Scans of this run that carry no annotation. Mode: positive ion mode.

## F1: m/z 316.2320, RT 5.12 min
BEGIN PEAKS
146.0543|14%
147.0591|6%
158.0547|8%
159.0615|100%
160.0657|14%
162.0514|13%
163.0507|3%
172.0724|25%
173.0750|13%
174.0507|11%
175.0587|39%
176.0609|7%
186.0867|28%
187.0872|3%
188.0664|23%
189.0723|4%
200.1075|8%
214.1207|4%
228.1407|4%
298.2175|6%
299.2177|5%
314.2118|76%
END PEAKS

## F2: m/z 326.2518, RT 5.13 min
BEGIN PEAKS
159.0632|18%
160.0672|6%
168.0725|2%
172.0723|32%
173.0772|9%
178.0285|3%
182.0939|4%
183.0635|5%
184.0716|23%
185.0839|9%
186.0852|6%
198.0889|24%
199.0930|5%
200.1036|5%
211.0931|2%
226.1167|2%
324.2321|67%
326.2477|100%
END PEAKS

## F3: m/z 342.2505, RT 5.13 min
BEGIN PEAKS
83.0677|11%
158.0563|14%
159.0631|100%
172.0708|51%
173.0715|12%
175.0555|15%
176.0616|10%
183.0585|12%
184.0742|22%
185.0822|10%
186.0803|20%
188.0672|18%
196.0629|10%
203.0866|10%
209.0801|11%
212.1048|10%
214.1179|16%
215.0859|16%
224.0966|10%
228.1264|10%
238.1167|22%
252.1384|15%
256.2934|15%
260.1549|10%
266.1520|13%
324.2370|39%
325.2327|10%
340.2259|59%
END PEAKS

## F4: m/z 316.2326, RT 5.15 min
BEGIN PEAKS
146.0526|2%
158.0553|2%
159.0633|31%
160.0641|3%
162.0513|7%
172.0710|8%
173.0747|2%
174.0522|1%
175.0579|8%
176.0635|2%
186.0868|7%
187.0880|1%
188.0686|4%
200.1013|1%
214.1211|1%
242.1478|1%
298.2155|4%
299.2181|1%
314.2120|8%
316.2281|100%
END PEAKS

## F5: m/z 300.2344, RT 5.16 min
BEGIN PEAKS
85.0550|3%
134.0069|2%
145.0433|3%
146.0553|4%
159.0647|37%
160.0680|3%
167.0716|2%
168.0783|6%
169.0797|4%
172.0681|7%
173.0733|5%
175.0566|8%
177.1559|4%
184.0705|16%
185.0778|8%
186.0707|2%
186.2198|3%
187.0619|3%
188.0658|6%
197.0727|3%
198.0947|3%
214.1147|3%
243.0933|2%
287.8963|2%
296.1900|3%
298.2156|40%
300.2299|100%
END PEAKS

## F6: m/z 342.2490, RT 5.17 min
BEGIN PEAKS
79.0387|13%
130.0589|11%
158.0537|21%
159.0622|69%
160.0707|34%
162.0552|16%
172.0709|65%
173.0759|42%
175.0579|21%
176.0670|15%
183.0679|27%
184.0718|26%
185.0790|32%
186.0619|28%
188.0661|15%
196.0755|31%
198.0875|53%
200.0975|14%
210.0942|17%
214.0889|13%
224.1121|11%
238.1210|22%
244.1324|16%
252.1362|20%
294.1923|13%
322.2083|11%
324.2327|40%
340.2259|100%
END PEAKS

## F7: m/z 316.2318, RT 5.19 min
BEGIN PEAKS
116.0420|4%
132.0347|4%
146.0540|12%
147.0625|9%
154.0614|5%
158.0573|10%
159.0629|78%
160.0639|8%
161.0443|3%
162.0512|10%
165.0588|4%
172.0723|11%
173.0783|10%
174.0423|7%
175.0592|54%
176.0614|13%
177.0761|4%
185.0834|4%
186.0835|15%
188.0664|29%
189.0706|12%
202.0791|9%
214.0864|5%
228.1223|5%
245.1070|4%
268.2145|4%
298.2110|4%
314.2094|100%
END PEAKS

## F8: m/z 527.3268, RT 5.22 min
BEGIN PEAKS
161.1271|2%
169.0384|6%
187.0517|4%
188.0509|2%
191.0258|3%
196.7684|4%
209.0890|3%
211.1273|40%
212.1324|5%
227.0993|2%
258.1497|2%
282.1079|2%
313.1014|3%
314.0986|3%
323.8544|2%
327.0972|3%
340.1829|3%
355.2209|3%
357.1864|41%
358.1884|9%
359.1902|6%
370.2574|3%
373.2314|2%
381.2614|57%
382.2689|15%
383.2390|2%
509.3187|3%
527.3206|100%
END PEAKS

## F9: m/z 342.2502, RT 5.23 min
BEGIN PEAKS
83.0734|16%
159.0632|100%
160.0666|26%
161.0705|12%
162.0494|24%
172.0710|72%
173.0756|13%
175.0553|29%
176.0696|22%
182.0953|12%
186.0825|21%
188.1059|12%
198.0871|31%
199.0911|17%
200.1002|15%
210.0764|14%
212.1046|13%
212.1789|15%
214.0809|15%
224.0964|15%
231.1108|14%
238.1262|13%
244.1421|27%
266.1621|13%
297.2064|13%
324.2321|43%
325.2352|16%
340.2311|16%
END PEAKS

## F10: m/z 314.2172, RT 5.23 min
BEGIN PEAKS
91.0422|13%
104.0429|4%
140.9801|4%
146.0553|7%
146.9920|5%
147.0616|17%
149.0153|10%
154.0536|5%
161.0088|8%
162.0467|5%
171.0409|5%
174.0558|12%
175.0584|100%
176.0596|12%
184.0694|10%
186.0883|12%
188.0675|40%
189.0737|15%
200.0849|5%
212.0675|6%
214.0819|7%
226.0425|5%
242.9803|6%
245.1067|12%
246.1164|4%
263.1099|9%
298.2182|10%
312.2020|27%
END PEAKS

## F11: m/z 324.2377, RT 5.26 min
BEGIN PEAKS
158.0573|3%
159.0625|46%
160.0693|13%
168.0769|4%
172.0708|100%
173.0766|19%
183.0632|6%
184.0732|37%
185.0801|18%
186.0873|10%
196.0737|5%
198.0880|43%
199.0926|15%
200.1053|4%
210.0895|4%
212.1057|4%
214.1226|4%
225.1128|3%
226.1153|4%
256.1661|4%
END PEAKS

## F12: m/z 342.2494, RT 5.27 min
BEGIN PEAKS
69.0541|10%
106.0553|10%
158.0510|31%
159.0642|100%
160.0657|15%
161.0704|9%
162.0565|19%
170.0923|9%
172.0776|25%
173.0800|30%
174.0473|9%
174.9820|9%
175.0564|48%
184.0732|8%
185.1134|11%
186.0841|11%
188.0684|9%
198.0874|24%
200.1045|23%
202.0847|10%
228.1412|13%
230.1095|10%
231.1162|9%
268.1684|11%
319.0546|13%
324.2289|41%
325.2323|15%
340.2188|13%
END PEAKS

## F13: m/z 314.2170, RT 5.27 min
BEGIN PEAKS
110.9623|5%
134.0511|5%
146.0525|11%
147.0561|10%
153.0189|5%
156.0698|5%
159.0625|10%
172.0683|5%
173.0669|5%
174.0528|9%
174.1230|7%
175.0588|90%
176.0633|5%
184.0714|9%
186.0485|11%
188.0679|44%
189.0720|7%
199.0898|12%
200.0700|6%
203.0522|6%
227.0817|5%
245.1074|14%
255.9972|5%
261.0601|5%
263.1192|7%
295.2097|5%
312.2221|28%
314.2142|100%
END PEAKS

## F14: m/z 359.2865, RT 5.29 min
BEGIN PEAKS
69.0541|13%
70.0590|10%
83.0734|5%
87.0657|8%
91.0421|9%
93.0605|6%
95.0725|19%
97.0483|21%
101.0475|6%
105.0597|4%
107.0757|32%
109.0930|29%
111.0805|11%
135.1087|46%
136.1107|6%
153.1217|100%
154.1248|22%
171.1333|21%
172.1352|7%
276.1115|5%
END PEAKS

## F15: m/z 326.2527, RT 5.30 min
BEGIN PEAKS
145.0473|3%
159.0666|20%
160.0722|4%
161.0704|3%
172.0712|31%
173.0750|13%
174.0809|2%
175.0832|4%
182.0559|3%
183.0626|2%
184.0721|5%
185.0790|7%
186.0867|8%
188.0770|2%
198.0889|11%
199.0911|8%
199.2170|5%
200.1028|5%
211.0938|2%
212.1045|3%
214.1261|2%
218.1816|3%
247.1411|3%
254.1443|3%
298.2291|2%
313.1390|3%
324.2287|21%
326.2486|100%
END PEAKS

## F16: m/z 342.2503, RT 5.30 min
BEGIN PEAKS
94.0533|5%
132.0291|9%
153.1135|7%
158.0589|7%
159.0642|100%
160.0621|20%
162.0457|14%
167.0920|7%
172.0710|70%
173.0735|11%
174.0820|11%
175.0579|12%
176.0674|10%
185.0732|16%
186.0819|23%
188.0707|24%
198.0890|23%
199.0924|9%
200.1041|6%
214.1144|14%
216.0964|6%
226.1142|7%
228.1302|16%
244.1235|8%
259.1787|7%
324.2332|30%
325.2312|9%
340.2266|7%
END PEAKS

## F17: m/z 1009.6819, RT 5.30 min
BEGIN PEAKS
135.1100|7%
153.1219|50%
154.1252|6%
171.1344|100%
172.1376|9%
189.1448|30%
257.1025|4%
275.1124|4%
293.1214|9%
341.2704|11%
359.2796|18%
END PEAKS

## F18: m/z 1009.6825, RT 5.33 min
BEGIN PEAKS
111.0365|5%
129.0491|6%
135.1116|8%
153.1227|67%
154.1255|9%
171.1341|100%
172.1371|11%
189.1459|32%
190.1494|3%
239.0918|5%
275.1125|5%
293.1214|17%
323.2572|3%
341.2683|15%
342.2756|4%
359.2800|19%
360.2881|5%
END PEAKS

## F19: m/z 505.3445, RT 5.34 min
BEGIN PEAKS
95.0750|4%
97.0531|6%
111.0730|4%
135.1092|34%
153.1225|100%
154.1259|13%
171.1333|48%
172.1390|3%
END PEAKS

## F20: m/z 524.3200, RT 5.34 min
BEGIN PEAKS
85.0138|8%
135.1110|13%
143.0159|6%
153.1220|16%
154.1248|7%
169.0436|8%
170.9914|6%
171.1331|6%
172.1352|6%
182.9893|10%
187.0506|7%
189.0092|6%
211.1295|86%
212.1256|8%
258.1536|6%
263.1136|11%
305.1240|7%
326.3367|7%
330.1592|7%
337.1448|6%
357.1910|73%
358.1974|8%
378.2476|7%
381.2604|100%
382.2667|7%
397.2302|6%
409.1513|10%
415.2204|8%
END PEAKS

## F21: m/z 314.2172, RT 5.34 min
BEGIN PEAKS
69.0541|4%
77.0226|5%
83.0734|5%
146.0563|17%
146.9920|6%
147.0615|7%
159.0633|6%
160.0362|4%
172.0730|12%
173.0790|7%
174.0853|4%
175.0594|42%
176.0630|17%
186.0542|40%
188.0660|18%
189.0793|7%
198.0850|7%
200.0636|5%
202.0836|9%
203.0863|6%
212.0674|4%
217.1096|5%
221.0744|7%
227.0925|12%
245.1012|9%
263.1161|11%
312.2107|16%
314.2158|100%
END PEAKS

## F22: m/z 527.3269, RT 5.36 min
BEGIN PEAKS
85.0196|5%
100.0567|6%
131.0494|6%
135.1086|7%
169.0381|7%
183.0927|7%
187.0583|8%
203.0227|9%
211.1293|69%
212.1552|6%
214.1238|5%
221.0248|5%
244.1640|7%
245.1112|8%
256.1400|6%
268.1624|6%
269.1654|5%
276.1646|6%
288.1881|6%
340.2534|6%
342.2787|7%
357.1879|56%
358.1953|14%
381.2591|100%
382.2599|9%
384.1838|5%
386.0977|5%
509.3328|6%
END PEAKS

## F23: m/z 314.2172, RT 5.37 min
BEGIN PEAKS
132.0364|9%
146.0543|18%
147.0615|17%
153.0132|6%
159.0610|14%
160.0769|7%
162.0464|4%
164.1430|4%
168.0699|8%
170.0900|18%
172.0715|9%
174.0568|8%
175.0587|69%
176.0674|8%
181.0543|5%
183.0827|6%
184.0713|16%
186.0560|34%
188.0689|38%
189.0764|15%
198.0940|5%
199.0977|5%
202.0871|7%
202.9046|7%
245.0762|5%
272.1961|5%
312.2292|31%
314.2138|100%
END PEAKS

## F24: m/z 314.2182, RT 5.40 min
BEGIN PEAKS
83.0677|4%
92.0364|4%
119.0625|4%
146.0512|6%
147.0614|6%
159.0583|9%
160.0206|5%
160.0770|4%
172.0666|8%
174.0504|4%
175.0578|35%
176.0631|9%
182.0938|5%
184.0836|7%
185.0821|4%
186.0519|10%
188.0653|25%
189.0706|11%
190.0845|4%
199.0648|7%
202.0855|8%
216.1716|4%
254.1853|4%
268.2044|4%
272.2069|8%
299.1217|4%
312.2231|9%
314.2159|100%
END PEAKS

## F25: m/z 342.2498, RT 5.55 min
BEGIN PEAKS
83.0733|23%
146.0582|19%
153.1213|22%
156.0856|26%
159.0542|20%
161.9371|18%
172.0676|23%
174.0556|43%
175.0568|64%
176.0583|26%
184.0719|50%
186.0527|45%
188.0645|48%
189.0704|18%
198.0955|48%
200.0681|21%
202.0819|30%
213.1082|16%
215.0761|19%
227.1024|18%
240.1324|18%
240.9969|18%
254.1480|24%
284.2089|20%
314.2113|17%
324.2327|17%
326.2444|22%
340.2366|100%
END PEAKS

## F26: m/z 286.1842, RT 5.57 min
BEGIN PEAKS
130.0518|5%
133.0421|5%
143.0695|4%
146.0565|10%
147.0602|12%
159.0626|14%
172.0723|4%
173.0735|4%
174.0490|10%
175.0581|85%
183.0615|4%
185.0822|8%
186.0520|67%
187.0551|13%
188.0683|48%
189.0717|7%
196.0765|5%
200.0742|10%
202.0830|12%
212.1013|5%
217.0724|5%
226.1242|7%
256.1098|5%
270.1812|4%
272.1685|4%
282.1863|5%
284.3386|4%
286.1808|100%
END PEAKS

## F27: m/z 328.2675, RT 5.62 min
BEGIN PEAKS
110.9692|3%
119.0765|3%
120.0384|6%
159.0596|17%
161.0060|5%
168.0732|4%
172.0761|12%
173.0760|6%
184.0737|16%
185.0822|16%
186.0904|7%
187.0909|4%
197.0408|4%
198.0913|3%
202.1158|3%
203.0140|4%
204.0962|4%
221.0347|4%
235.1041|4%
245.1116|3%
253.1030|4%
271.1175|7%
273.1439|3%
287.1076|4%
305.1268|3%
326.2503|38%
326.3834|3%
328.2659|100%
END PEAKS

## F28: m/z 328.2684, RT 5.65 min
BEGIN PEAKS
159.0623|11%
168.0744|4%
172.0721|10%
184.0736|15%
185.0782|12%
186.0917|4%
198.0763|5%
326.2487|100%
326.3747|7%
328.2638|77%
END PEAKS

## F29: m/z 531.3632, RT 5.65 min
BEGIN PEAKS
69.0542|5%
81.0545|6%
97.0564|8%
101.0477|5%
107.0770|15%
115.0751|4%
121.0883|7%
125.0924|9%
135.1074|31%
137.1261|20%
153.1218|100%
154.1266|8%
155.1442|13%
161.1260|22%
163.1434|51%
171.1340|54%
172.1355|6%
179.1423|16%
181.1538|45%
182.1558|12%
197.1583|8%
199.1667|30%
258.1399|5%
260.1978|6%
271.1790|5%
336.1746|6%
433.0197|6%
437.9679|6%
END PEAKS

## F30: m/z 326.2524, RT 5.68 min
BEGIN PEAKS
69.0542|3%
130.9913|3%
133.0347|3%
144.0701|3%
146.0463|3%
159.0658|25%
168.0732|6%
172.0719|14%
173.0764|6%
180.0417|2%
182.0853|3%
184.0703|14%
185.0809|11%
186.0872|7%
188.0862|4%
193.0312|3%
198.0906|4%
203.0231|3%
209.0894|4%
214.1149|6%
227.1222|2%
245.0684|3%
246.1206|3%
255.1245|6%
267.0888|2%
273.1366|5%
290.0094|2%
326.2498|100%
END PEAKS

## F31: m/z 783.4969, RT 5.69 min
BEGIN PEAKS
281.1447|5%
365.1916|11%
381.2615|11%
425.2151|100%
426.2215|13%
END PEAKS

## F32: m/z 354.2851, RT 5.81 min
BEGIN PEAKS
144.0773|16%
158.9898|10%
159.0659|33%
172.0738|100%
173.0796|28%
174.1060|10%
176.0036|12%
185.0818|12%
186.0835|23%
189.0047|13%
198.0888|13%
199.0909|15%
200.1176|10%
214.1143|19%
228.1506|11%
229.1434|23%
253.2812|9%
258.1739|13%
270.1889|15%
284.1982|11%
296.2289|10%
313.2291|9%
352.2504|24%
END PEAKS

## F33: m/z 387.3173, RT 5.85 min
BEGIN PEAKS
81.0522|7%
83.0698|21%
87.0301|6%
93.0606|7%
95.0736|13%
97.0507|19%
97.0947|9%
100.0377|9%
107.0754|42%
108.0804|12%
111.1012|32%
115.0623|9%
121.0910|11%
125.0887|9%
135.1118|29%
136.1034|10%
153.1221|100%
154.1250|20%
157.1548|9%
160.9897|8%
161.1191|11%
163.1462|44%
164.1431|9%
171.1333|46%
181.1571|33%
199.1693|12%
200.1720|7%
324.3159|9%
END PEAKS

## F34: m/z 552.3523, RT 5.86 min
BEGIN PEAKS
135.1087|8%
153.1137|6%
163.1431|7%
171.1361|11%
181.1559|8%
185.0648|8%
199.1610|16%
200.1720|7%
209.0800|7%
211.1284|37%
239.1582|12%
273.1436|8%
287.1289|9%
287.6909|12%
305.1154|14%
318.8499|8%
327.1136|6%
334.1323|8%
350.1778|7%
357.1873|100%
358.1908|10%
369.1791|9%
385.2273|20%
409.2932|87%
410.2920|14%
477.2965|7%
516.2431|8%
536.2153|7%
END PEAKS

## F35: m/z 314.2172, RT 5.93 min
BEGIN PEAKS
133.0932|16%
146.0552|15%
158.0509|10%
159.0622|13%
160.0687|20%
169.0878|16%
174.0472|24%
175.0603|40%
176.0606|23%
188.0661|100%
189.0701|18%
198.0849|21%
199.0820|15%
202.0882|10%
227.1024|14%
230.1190|10%
235.2919|18%
244.1340|17%
259.1273|14%
268.2353|11%
296.3319|19%
303.7692|18%
312.1990|16%
312.3565|34%
END PEAKS

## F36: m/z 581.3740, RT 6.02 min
BEGIN PEAKS
108.0670|9%
162.1318|8%
169.0463|8%
211.1295|24%
237.1434|9%
239.1552|17%
245.0312|9%
255.1716|8%
265.1778|27%
266.1826|16%
269.1757|8%
281.3149|10%
286.1855|14%
289.2385|11%
289.8567|12%
296.1850|8%
351.2635|8%
353.8846|14%
357.1871|37%
358.1855|9%
383.9962|8%
385.2181|13%
411.2341|23%
423.2200|10%
435.3059|100%
439.2484|12%
464.2408|8%
477.3236|8%
END PEAKS

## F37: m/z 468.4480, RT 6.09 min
BEGIN PEAKS
85.0902|6%
102.0827|19%
103.0827|4%
210.0763|4%
216.1619|5%
235.1257|4%
255.1309|4%
287.1826|3%
311.2953|51%
312.1359|4%
312.3031|6%
313.2933|5%
327.0048|3%
328.3277|22%
329.3200|4%
368.2351|3%
368.3525|100%
369.3625|22%
370.3539|17%
450.4468|6%
468.4413|30%
END PEAKS

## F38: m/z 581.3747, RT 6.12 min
BEGIN PEAKS
132.0291|13%
181.1572|12%
185.0906|10%
187.0557|14%
213.1083|10%
225.0993|19%
239.1614|73%
240.1606|23%
255.2227|11%
261.1733|12%
280.1511|10%
286.1790|18%
294.1702|12%
298.2181|11%
309.2822|12%
312.1923|11%
313.0826|12%
326.1137|15%
330.7964|16%
365.1361|11%
383.2621|13%
385.2164|100%
386.2306|21%
387.2212|11%
435.3085|74%
436.3102|52%
439.2279|16%
563.3616|32%
END PEAKS

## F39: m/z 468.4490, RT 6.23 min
BEGIN PEAKS
84.0638|7%
85.0516|8%
102.0807|14%
109.0962|6%
159.0617|6%
168.1684|5%
175.9100|4%
199.0363|9%
218.1995|4%
231.9493|5%
274.1756|7%
311.2918|83%
312.3020|15%
316.0206|5%
316.2359|6%
328.3196|27%
329.3082|6%
346.1324|5%
368.3499|100%
369.3523|40%
374.3019|5%
END PEAKS

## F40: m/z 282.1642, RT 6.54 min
BEGIN PEAKS
73.0519|5%
79.0442|5%
97.0756|5%
108.0469|6%
111.0726|5%
119.0760|6%
120.0480|5%
121.0655|5%
135.1018|4%
148.0834|5%
153.0738|5%
163.1559|6%
165.1569|7%
180.1031|6%
182.0827|9%
183.0644|19%
184.0683|5%
197.0811|5%
198.0881|6%
198.1564|9%
205.1805|7%
224.1054|5%
226.0946|100%
227.1010|8%
229.0273|6%
262.1213|4%
266.1199|5%
279.9158|7%
END PEAKS

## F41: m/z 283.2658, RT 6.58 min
BEGIN PEAKS
118.0558|15%
133.0490|20%
174.0562|27%
183.0617|20%
184.0685|15%
186.0512|100%
188.0681|15%
189.0690|20%
198.0847|18%
201.0744|31%
226.0936|45%
229.2494|16%
END PEAKS

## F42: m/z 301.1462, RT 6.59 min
BEGIN PEAKS
65.0244|20%
150.0916|22%
166.9477|22%
172.0681|21%
175.0571|23%
182.0589|18%
217.1938|16%
230.1575|20%
273.1957|26%
286.2213|100%
287.2225|35%
298.2177|14%
END PEAKS

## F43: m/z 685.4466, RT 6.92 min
BEGIN PEAKS
168.0035|53%
248.0535|43%
302.0716|43%
393.6610|41%
496.2670|55%
497.2617|100%
552.3265|39%
608.4020|45%
624.2486|46%
END PEAKS

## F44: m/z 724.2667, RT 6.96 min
BEGIN PEAKS
551.3270|3%
683.2289|17%
684.2371|4%
685.2321|5%
685.4366|100%
686.4357|29%
END PEAKS

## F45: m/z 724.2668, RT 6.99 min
BEGIN PEAKS
439.1986|4%
495.2635|6%
551.3304|4%
607.3896|5%
683.2296|12%
684.2436|6%
685.2248|6%
685.4365|100%
686.4367|34%
END PEAKS

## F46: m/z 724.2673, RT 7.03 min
BEGIN PEAKS
495.2623|3%
551.3253|4%
607.3881|4%
683.2250|13%
685.2368|3%
685.4339|100%
686.4346|28%
END PEAKS

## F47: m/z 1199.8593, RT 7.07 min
BEGIN PEAKS
537.3967|100%
538.3977|30%
539.3949|8%
685.4342|13%
686.4381|6%
END PEAKS

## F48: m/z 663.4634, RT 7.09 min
BEGIN PEAKS
251.0508|4%
327.0789|11%
328.0884|4%
383.1382|43%
384.1432|7%
439.2037|60%
440.2012|18%
495.2658|100%
496.2669|31%
497.2689|5%
551.3268|76%
552.3317|27%
553.3318|8%
607.3927|35%
608.3977|12%
END PEAKS

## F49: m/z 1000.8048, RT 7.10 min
BEGIN PEAKS
189.1626|4%
258.2662|3%
283.2535|3%
334.1738|4%
334.3184|4%
337.2266|3%
342.2784|4%
363.1777|3%
439.1968|9%
440.2109|9%
495.2669|57%
496.2625|27%
497.2740|4%
501.7333|3%
549.6521|4%
551.3273|71%
552.3346|27%
553.3309|5%
607.3906|100%
608.3920|32%
609.3893|4%
663.4555|87%
664.4472|33%
665.4615|8%
675.5374|6%
675.7231|4%
927.8408|3%
END PEAKS

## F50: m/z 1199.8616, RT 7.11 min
BEGIN PEAKS
537.3932|100%
538.3965|26%
539.3942|7%
685.4324|15%
686.4323|8%
END PEAKS

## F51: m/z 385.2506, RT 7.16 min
BEGIN PEAKS
102.0001|19%
118.9626|4%
160.9916|62%
161.9894|4%
162.9773|5%
273.1198|100%
274.1263|16%
275.1181|8%
299.0666|3%
END PEAKS

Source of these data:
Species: Pseudomonas aeruginosa
Mass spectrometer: microTOF LC
Genotype: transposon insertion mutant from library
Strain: PA14
Extract: ethyl acetate/methanol
Dataset: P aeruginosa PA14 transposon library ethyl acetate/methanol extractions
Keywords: proteomics
